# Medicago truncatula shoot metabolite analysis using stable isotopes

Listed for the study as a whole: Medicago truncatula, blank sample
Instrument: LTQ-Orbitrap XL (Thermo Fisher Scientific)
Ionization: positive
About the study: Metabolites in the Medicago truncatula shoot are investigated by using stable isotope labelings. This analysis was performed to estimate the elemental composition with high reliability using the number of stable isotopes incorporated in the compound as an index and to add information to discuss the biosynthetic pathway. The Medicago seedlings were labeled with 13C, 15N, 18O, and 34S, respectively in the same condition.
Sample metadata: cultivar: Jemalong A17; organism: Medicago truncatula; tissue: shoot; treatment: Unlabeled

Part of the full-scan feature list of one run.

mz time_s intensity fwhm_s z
286.140 880 3.5e5 13 1
167.013 880 3.5e5 38 -
102.034 880 2.7e5 53 -
372.150 880 1.0e5 11 -
458.160 882 2.5e5 11 1
328.161 882 2.1e5 9 1
354.176 882 2.1e5 11 -
335.145 882 1.5e5 11 -
308.134 884 3.1e5 11 1
313.090 884 1.1e5 9 -
336.166 884 1.1e5 9 -
371.145 884 1.1e5 11 -
390.104 884 9.9e4 9 -
369.140 886 1.6e5 15 1
297.108 889 1.3e5 11 -
298.150 889 1.1e5 11 -
202.986 889 1.0e5 13 -
312.129 891 5.7e5 11 1
263.096 891 3.4e5 11 1
319.137 891 2.6e5 11 -
297.155 891 2.3e5 9 -
342.213 891 2.0e5 9 1
317.085 891 1.7e5 11 -
249.061 891 1.1e5 11 -
253.129 893 5.2e5 11 -
342.140 895 6.5e5 11 1
144.048 895 5.1e5 11 -
275.110 895 3.7e5 11 1
270.155 895 3.0e5 11 1
347.095 895 2.2e5 11 1
307.103 895 1.7e5 11 1
325.113 895 1.6e5 11 -
325.150 895 1.3e5 9 -
281.113 895 1.1e5 9 -
289.092 895 1.1e5 11 -
163.097 895 1.1e5 9 -
320.109 897 5.0e5 11 1
245.096 897 3.8e5 11 -
372.187 897 2.3e5 9 -
327.069 897 2.1e5 9 1
232.980 897 1.4e5 57 -
305.087 897 1.2e5 9 -
279.091 899 2.8e5 10 -
438.143 899 1.7e5 8 -
696.199 899 1.2e5 15 1
208.100 899 1.1e5 11 -
386.166 902 2.7e5 12 1
190.108 902 1.3e5 10 -
391.122 902 1.0e5 10 -
452.177 904 6.0e5 10 1
313.090 904 5.8e5 10 1
336.166 904 2.6e5 10 1
273.097 904 1.7e5 10 -
181.074 904 1.6e5 8 -
361.140 904 1.5e5 8 -
255.087 904 1.3e5 10 -
457.132 904 1.1e5 10 -
185.544 904 1.1e5 10 -
125.986 906 3.2e5 15 1
111.044 906 1.5e5 10 -
325.090 908 9.9e4 10 -
171.149 910 4.1e5 164 -
305.077 910 3.7e5 13 1
269.125 910 2.0e5 8 1
345.070 912 1.3e5 11 -
102.034 914 2.7e5 28 -
390.176 914 9.7e4 8 -
195.088 916 5.9e5 51 -
588.217 916 1.8e5 10 1
120.081 916 1.7e5 11 -
348.148 916 1.0e5 8 -
237.087 918 4.2e5 10 1
470.188 920 1.4e5 10 -
319.137 922 4.0e5 18 1
416.213 922 3.5e5 9 1
289.092 922 2.7e5 9 1
313.090 922 2.2e5 8 -
311.074 922 1.8e5 14 -
167.083 922 1.6e5 8 -
456.187 924 3.5e5 9 1
421.169 924 3.1e5 7 1
492.191 924 2.9e5 7 -
166.096 924 2.8e5 9 -
166.101 924 2.8e5 9 -
166.072 924 2.7e5 9 -
166.075 924 2.5e5 9 -
166.094 924 2.4e5 12 -
410.193 924 2.2e5 9 1
166.063 924 1.7e5 9 -
349.093 924 1.6e5 7 -
166.110 924 1.3e5 9 -
166.059 924 1.1e5 12 -
504.208 924 1.1e5 13 -
166.114 924 1.0e5 12 -
415.118 924 1.0e5 11 -
149.060 926 6.7e5 7 1
167.084 926 4.5e5 7 1
534.192 926 4.5e5 7 1
103.054 926 3.4e5 9 -
250.039 926 3.2e5 13 1
